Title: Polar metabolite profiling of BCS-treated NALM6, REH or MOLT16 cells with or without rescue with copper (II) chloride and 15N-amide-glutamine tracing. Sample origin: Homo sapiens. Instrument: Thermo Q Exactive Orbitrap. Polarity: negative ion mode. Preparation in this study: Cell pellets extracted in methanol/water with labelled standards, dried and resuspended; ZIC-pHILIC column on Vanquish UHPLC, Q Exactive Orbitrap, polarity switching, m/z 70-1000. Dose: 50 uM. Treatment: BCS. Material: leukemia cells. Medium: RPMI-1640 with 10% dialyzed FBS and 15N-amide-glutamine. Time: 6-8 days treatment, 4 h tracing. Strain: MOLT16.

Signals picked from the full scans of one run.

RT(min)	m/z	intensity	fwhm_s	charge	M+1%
0.46	80.965	1.5e6	26	-	-
0.71	232.926	2.3e5	3	-	-
0.96	179.059	2.3e5	63	-	-
1.26	132.058	1.1e6	51	1	6
1.26	175.064	3.4e5	53	-	-
1.26	189.080	2.6e5	64	-	-
1.26	135.069	2.1e5	50	-	-
1.26	150.032	1.7e5	54	-	-
1.26	178.064	1.5e5	51	-	-
1.26	174.069	1.3e5	50	-	-
1.28	148.053	7.0e5	116	1	8
1.28	122.038	4.9e5	116	-	-
1.28	161.048	2.1e5	50	-	-
1.31	149.048	2.2e5	51	-	-
1.31	232.926	1.8e5	15	-	-
1.31	191.059	1.3e5	50	-	-
1.33	80.965	1.5e6	29	-	-
1.36	130.043	7.1e5	27	-	-
1.36	145.054	6.6e5	45	-	-
1.36	118.043	4.7e5	53	-	-
1.36	131.038	4.6e5	45	-	-
1.36	157.053	4.3e5	45	-	-
1.36	162.069	3.4e5	51	-	-
1.36	107.046	1.6e5	26	-	-
1.36	190.075	1.4e5	50	-	-
1.43	90.010	1.5e5	26	-	-
1.48	80.965	1.5e6	18	-	-
1.48	193.074	1.3e5	47	-	-
1.48	205.074	1.3e5	74	-	-
1.48	176.048	1.3e5	55	-	-
1.51	160.053	2.2e5	116	-	-
1.61	166.064	1.7e5	97	-	-
1.68	534.304	3.0e5	8	1	29
1.68	484.307	9.7e5	12	1	24
1.68	810.531	7.3e5	13	1	43
1.68	836.546	6.8e5	10	1	51
1.68	838.562	3.6e5	13	1	47
1.68	98.398	1.9e5	10	-	-
1.68	911.568	1.4e5	9	-	-
1.71	788.547	1.3e6	12	1	44
1.71	834.531	5.5e5	13	1	79
1.71	760.515	3.7e5	13	1	48
1.71	812.545	3.6e5	18	1	49
1.71	883.536	3.5e5	13	1	56
1.71	786.531	3.0e5	15	-	-
1.71	857.520	2.8e5	13	1	44
1.71	861.552	2.4e5	12	1	64
1.71	863.567	2.2e5	10	1	50
1.71	775.552	1.5e5	7	-	-
1.71	913.583	1.5e5	12	1	46
1.73	626.273	3.1e5	10	-	-
1.73	434.310	2.8e5	11	1	28
1.73	654.304	1.8e6	11	1	28
1.73	746.515	4.8e5	31	-	-
1.73	339.201	4.8e5	12	1	19
1.73	312.292	4.0e5	13	1	24
1.73	747.520	3.8e5	15	-	-
1.73	284.260	2.9e5	11	1	22
1.73	282.281	1.8e5	10	-	-
1.73	536.507	1.7e5	20	1	31
1.73	456.275	1.6e5	13	-	-
1.73	473.283	1.5e5	13	-	-
1.73	323.191	1.3e5	12	-	-
1.76	393.769	1.6e5	13	-	-
1.76	327.181	1.4e5	12	-	-
1.78	326.188	4.9e5	13	1	10
1.78	312.173	1.9e5	12	-	-
1.78	257.240	1.4e5	13	-	-
1.78	265.149	8.0e5	12	1	11
1.78	298.944	6.0e5	9	-	-
1.78	131.038	5.9e5	7	-	-
1.78	171.069	5.3e5	7	-	-
1.78	116.027	4.1e5	6	-	-
1.78	159.069	3.9e5	9	-	-
1.78	150.069	3.9e5	15	-	-
1.78	147.069	3.7e5	55	-	-
1.78	186.080	3.3e5	9	-	-
1.78	144.058	3.0e5	9	-	-
1.78	279.163	3.0e5	12	-	-
1.78	177.080	2.3e5	13	-	-
1.78	787.534	1.7e5	13	-	-
1.78	856.607	1.6e5	17	-	-
1.78	311.296	1.5e5	7	-	-
1.78	409.985	1.5e5	18	-	-
1.78	184.064	1.4e5	7	-	-
1.78	744.556	1.4e5	7	-	-
1.78	268.984	1.3e5	9	-	-
1.80	423.222	1.5e5	4	-	-
1.81	722.515	1.5e6	31	1	47
1.81	766.542	1.5e6	50	1	48
1.81	155.002	1.5e6	34	-	-
1.81	311.170	1.2e6	12	-	-
1.81	276.988	9.5e5	11	1	17
1.81	842.557	9.0e5	26	1	50
1.81	750.546	8.9e5	54	1	52
1.81	281.249	8.7e5	13	1	19
1.81	748.530	7.6e5	32	1	58
1.81	846.588	7.0e5	45	-	-
1.81	180.014	7.0e5	23	-	-
1.81	379.033	6.6e5	16	-	-
1.81	297.154	5.5e5	13	-	-
1.81	868.573	5.2e5	28	-	-
1.81	794.555	4.9e5	60	-	-
1.81	241.218	4.7e5	12	1	18
1.81	828.578	4.7e5	47	1	60
1.81	379.028	4.5e5	13	-	-
1.81	269.249	3.4e5	12	-	-
1.81	764.525	3.0e5	23	1	51
1.81	94.115	2.8e5	4	-	-
1.81	152.987	2.5e5	20	-	-
1.81	871.592	2.5e5	37	1	62
1.81	774.546	2.5e5	32	-	-
1.81	257.990	2.5e5	11	-	-
1.81	168.968	2.4e5	26	-	-
1.81	854.594	2.4e5	38	-	-
1.81	776.560	2.4e5	31	-	-
1.81	806.557	2.3e5	17	-	-
1.81	456.965	2.2e5	9	-	-
1.81	307.196	2.1e5	8	-	-
1.81	105.752	2.1e5	25	-	-
1.81	226.031	2.1e5	6	-	-
1.81	826.562	2.0e5	35	-	-
1.81	334.002	2.0e5	9	-	-
1.81	804.578	1.7e5	7	-	-
1.81	198.080	1.7e5	57	-	-
1.81	279.234	1.6e5	8	-	-
1.81	179.019	1.6e5	22	-	-
1.81	106.997	1.6e5	7	-	-
1.81	351.005	1.6e5	13	-	-
1.81	367.217	1.5e5	13	-	-
1.81	845.575	1.5e5	7	-	-
1.83	422.974	4.2e5	17	-	-
1.83	365.990	1.7e5	26	-	-
1.83	383.009	1.6e5	9	-	-
1.83	382.998	1.4e5	18	-	-
1.85	408.981	6.9e5	17	-	-
1.85	423.027	6.6e5	16	-	-
1.85	352.972	5.0e5	16	1	21
1.85	420.034	4.0e5	19	1	24
1.85	423.022	4.0e5	13	-	-
1.85	348.038	2.7e5	12	-	-
1.85	379.205	2.5e5	6	-	-
1.85	423.036	2.2e5	17	-	-
1.85	248.081	5.9e5	12	-	-
1.85	869.577	2.8e5	20	-	-
1.85	212.003	2.8e5	32	-	-
1.85	213.187	1.8e5	17	-	-
1.85	410.979	1.5e5	19	-	-
1.85	716.525	1.5e5	19	-	-
1.87	305.019	2.1e5	19	-	-
1.88	349.009	1.8e6	12	1	13
1.88	454.970	1.7e6	22	1	19
1.88	309.171	1.6e6	13	1	22
1.88	347.035	1.5e6	13	-	-
1.88	374.246	1.5e6	10	1	17
1.88	821.576	1.4e6	47	-	-
1.88	364.986	1.3e6	20	-	-
1.88	155.994	9.4e5	42	-	-
1.88	265.030	9.1e5	19	-	-
1.88	275.980	9.0e5	12	-	-
1.88	227.203	7.2e5	10	-	-
1.88	260.993	6.0e5	12	-	-
1.88	259.985	5.8e5	8	-	-
1.88	818.557	5.7e5	28	1	54
1.88	870.588	5.4e5	47	-	-
1.88	199.172	5.3e5	34	-	-
1.88	528.274	5.1e5	16	1	28
1.88	447.136	5.0e5	12	1	22
1.88	391.025	4.7e5	13	-	-
1.88	224.003	4.4e5	12	-	-
1.88	848.603	3.6e5	47	1	48
1.88	485.993	3.3e5	21	-	-
1.88	844.570	3.2e5	28	-	-
1.88	847.592	3.1e5	48	-	-
1.88	122.993	3.0e5	19	-	-
1.88	185.970	3.0e5	22	-	-
1.88	422.764	2.7e5	13	-	-
1.88	778.562	2.7e5	26	-	-
1.88	426.988	2.4e5	10	-	-
1.88	269.213	2.3e5	9	-	-
1.88	366.982	2.3e5	12	-	-
1.88	337.013	2.3e5	10	-	-
1.88	290.991	2.2e5	12	-	-
1.88	795.559	2.1e5	19	-	-
1.88	866.557	2.1e5	13	-	-
1.88	94.754	2.0e5	25	-	-
1.88	506.979	1.9e5	10	-	-
1.88	239.130	1.8e5	16	-	-
1.88	806.593	1.8e5	32	-	-
1.88	552.275	1.6e5	12	1	24
1.88	289.024	1.6e5	7	-	-
1.88	852.578	1.5e5	19	-	-
1.88	253.218	1.5e5	12	-	-
1.88	297.244	1.4e5	10	-	-
1.88	235.171	1.4e5	10	-	-
1.88	269.140	1.4e5	13	-	-
1.88	223.029	1.3e5	20	-	-
1.90	277.182	1.7e5	13	-	-
1.90	792.541	1.2e6	45	1	50
1.90	764.565	2.3e5	29	-	-
1.90	248.582	1.4e5	9	-	-
1.93	775.550	1.6e5	9	-	-
1.93	223.135	1.3e5	12	-	-
1.93	779.568	1.3e5	18	-	-
1.95	274.003	5.2e5	44	-	-
1.95	393.023	2.8e5	22	1	24
1.95	239.061	1.6e5	20	-	-
1.95	233.156	2.9e5	37	-	-
1.95	120.022	2.8e5	6	-	-
1.98	456.975	4.7e5	14	1	27
1.98	185.156	1.9e5	37	-	-
1.98	352.982	1.9e5	16	-	-
1.98	112.990	1.8e5	32	-	-
1.98	332.976	1.5e5	14	-	-
1.98	198.006	1.4e5	38	-	-
2.00	349.978	3.3e5	13	-	-
2.00	249.150	1.4e5	15	-	-
2.00	258.008	5.2e5	25	-	-
2.00	763.562	3.4e5	48	-	-
2.00	210.042	3.0e5	25	-	-
2.00	350.985	2.2e5	10	-	-
2.00	205.161	2.1e5	38	-	-
2.00	639.901	2.0e5	12	-	-
2.00	350.016	1.6e5	19	-	-
2.00	138.032	1.5e5	19	-	-
2.00	271.229	1.4e5	19	-	-
2.00	211.135	1.4e5	13	-	-
2.00	798.251	1.3e5	7	-	-
2.00	551.957	1.3e5	13	-	-
2.02	257.982	2.1e5	13	-	-
2.02	251.484	1.9e5	9	-	-
2.02	157.125	1.9e6	28	1	10
2.02	171.141	6.6e5	31	-	-
2.02	422.769	1.8e5	7	-	-
2.02	378.814	1.7e5	7	-	-
2.02	503.975	1.7e5	13	1	20
2.05	192.050	8.6e5	16	-	-
2.05	289.102	1.9e5	15	-	-
2.07	333.092	7.0e5	13	1	19
2.07	221.083	1.3e5	16	-	-
2.10	165.042	4.5e5	34	-	-
2.10	822.580	3.4e5	53	-	-
2.10	584.358	2.3e5	16	-	-
2.10	556.327	2.0e5	19	-	-
2.10	744.556	1.8e5	40	-	-
2.10	591.945	1.5e5	13	1	37
2.12	146.038	1.4e5	18	-	-
2.15	121.054	6.3e5	15	-	-
2.15	172.959	5.2e5	6	-	-
2.15	175.064	3.5e5	9	-	-
2.15	149.048	2.8e5	9	-	-
2.15	107.026	2.4e5	22	-	-
2.15	189.079	2.2e5	22	-	-
2.15	108.022	2.2e5	9	-	-
2.15	212.013	2.1e5	22	-	-
2.15	177.080	2.1e5	25	-	-
2.15	135.069	2.0e5	16	-	-
2.15	138.069	1.9e5	25	-	-
2.15	161.048	1.9e5	22	-	-
2.15	150.032	1.8e5	10	-	-
2.15	186.080	1.8e5	18	-	-
2.15	232.926	1.7e5	5	-	-
2.15	120.022	1.6e5	13	-	-
2.15	154.949	1.6e5	15	-	-
2.15	202.075	1.6e5	15	-	-
2.15	146.074	1.5e5	22	-	-
2.15	127.053	1.5e5	10	-	-
2.15	193.074	1.4e5	6	-	-
2.15	176.048	1.4e5	9	-	-
2.15	172.064	1.4e5	15	-	-
2.15	198.080	1.4e5	6	-	-
2.15	135.022	1.3e5	6	-	-
2.17	242.177	1.7e6	21	1	13
2.17	279.045	1.4e5	22	-	-
2.17	98.967	1.4e5	25	-	-
2.19	482.256	1.8e5	28	-	-
2.20	391.286	1.5e6	16	1	25
2.20	197.997	2.0e5	18	-	-
2.22	302.061	1.7e5	22	-	-
2.22	393.982	1.6e5	16	1	28
2.22	226.182	1.6e5	33	-	-
2.24	346.051	2.9e5	18	1	23
2.24	129.094	7.7e5	24	-	-
2.24	143.109	7.2e5	56	-	-
2.24	144.058	1.7e5	15	-	-
2.27	457.054	4.3e5	11	-	-
2.27	295.899	2.4e5	10	-	-
2.29	228.161	2.3e5	16	-	-
2.29	171.104	2.8e5	50	-	-
2.32	137.026	1.4e5	28	-	-
2.32	100.986	1.4e5	74	-	-
2.32	173.048	1.3e5	10	-	-
2.34	153.024	2.0e5	18	-	-
2.34	139.025	1.3e5	9	-	-
2.34	561.971	1.3e5	12	-	-
2.37	213.975	2.0e5	10	-	-
2.37	150.021	1.3e5	13	-	-
2.39	165.998	1.5e5	13	-	-
2.41	276.012	1.8e5	9	2	39
2.42	141.984	9.3e5	9	-	-
2.42	192.014	7.2e5	10	-	-
2.42	503.983	6.5e5	6	1	19
2.42	703.997	2.7e5	7	-	-
2.42	206.005	1.6e5	7	-	-
2.42	623.981	1.4e5	4	-	-
2.44	236.003	1.0e6	9	1	10
2.44	277.029	5.6e5	9	1	16
2.44	115.078	1.9e6	7	-	-
2.44	161.037	1.8e6	10	1	7
2.44	125.989	1.1e6	9	-	-
2.44	126.997	7.0e5	10	-	-
2.44	127.987	4.0e5	9	-	-
2.44	279.993	3.9e5	9	-	-
2.44	197.014	3.0e5	10	-	-
2.44	143.981	2.8e5	9	-	-
2.44	128.994	2.5e5	10	-	-
2.44	157.088	2.1e5	27	-	-
2.44	214.146	1.4e5	6	-	-
2.44	246.100	1.3e5	7	-	-
2.47	121.042	1.5e6	7	-	-
2.47	237.053	1.3e6	4	-	-
2.47	165.068	1.3e6	7	-	-
2.47	149.037	6.6e5	10	-	-
2.47	107.038	6.2e5	7	-	-
2.47	131.038	6.1e5	7	-	-
2.47	151.053	4.9e5	7	-	-
2.47	661.057	4.8e5	3	1	35
2.47	461.042	4.6e5	7	1	24
2.47	149.048	3.5e5	6	-	-
2.47	107.026	2.5e5	6	-	-
2.47	173.048	2.3e5	7	-	-
2.47	105.047	2.1e5	18	-	-
2.47	515.982	2.0e5	10	1	17
2.47	127.053	1.8e5	6	-	-
2.47	160.064	1.7e5	6	-	-
2.47	178.985	1.7e5	18	-	-
2.47	94.030	1.4e5	7	-	-
2.47	176.037	1.3e5	10	-	-
2.49	132.058	1.9e6	7	-	-
2.49	148.053	1.4e6	7	-	-
2.49	121.054	1.1e6	7	-	-
2.49	145.054	1.1e6	7	-	-
2.49	134.038	1.0e6	7	-	-
2.49	136.053	1.0e6	7	-	-
2.49	163.064	9.5e5	7	-	-
2.49	122.038	8.4e5	7	-	-
2.49	120.058	8.4e5	7	-	-
2.49	171.069	8.3e5	7	-	-
2.49	130.043	7.9e5	7	-	-
2.49	257.982	7.6e5	3	1	19
2.49	133.054	7.6e5	7	-	-
2.49	162.069	7.5e5	6	-	-
2.49	175.064	7.0e5	7	-	-
2.49	118.043	6.8e5	7	-	-
2.49	157.053	6.4e5	7	-	-
2.49	159.069	6.3e5	6	-	-
2.49	179.059	6.3e5	7	-	-
2.49	147.069	6.0e5	7	-	-
2.49	150.069	5.9e5	7	-	-
2.49	189.080	5.1e5	7	-	-
2.49	119.027	4.6e5	7	-	-
2.49	161.048	4.4e5	6	-	-
2.49	202.075	4.2e5	6	-	-
2.49	166.064	4.1e5	7	-	-
2.49	160.053	4.1e5	7	-	-
2.49	133.042	4.1e5	15	-	-
2.49	152.048	3.8e5	7	-	-
2.49	164.048	3.8e5	6	-	-
2.49	177.080	3.8e5	6	-	-
2.49	178.064	3.7e5	6	-	-
2.49	187.064	3.6e5	7	-	-
2.49	186.080	3.5e5	6	-	-
2.49	198.080	3.3e5	6	-	-
2.49	144.058	3.1e5	7	-	-
2.49	172.064	3.1e5	7	-	-
2.49	214.075	3.1e5	6	-	-
2.49	173.085	3.1e5	7	-	-
2.49	138.069	3.0e5	7	-	-
2.49	139.053	2.9e5	7	-	-
2.49	108.022	2.9e5	6	-	-
2.49	138.032	2.9e5	7	-	-
2.49	191.059	2.8e5	6	-	-
2.49	174.069	2.8e5	6	-	-
2.49	154.064	2.7e5	6	-	-
2.49	193.074	2.6e5	6	-	-
2.49	176.048	2.6e5	7	-	-
2.49	185.084	2.5e5	6	-	-
2.49	146.038	2.5e5	6	-	-
2.49	190.075	2.4e5	6	-	-
2.49	190.063	2.4e5	6	-	-
2.49	147.058	2.3e5	15	-	-
2.49	232.085	2.1e5	5	-	-
2.49	134.074	2.1e5	7	-	-
2.49	217.074	2.0e5	6	-	-
2.49	228.090	1.9e5	6	-	-
2.49	258.100	1.7e5	6	-	-
2.49	243.101	1.7e5	6	-	-
2.49	244.085	1.6e5	6	-	-
2.49	199.064	1.5e5	6	-	-
2.49	137.026	1.5e5	58	-	-
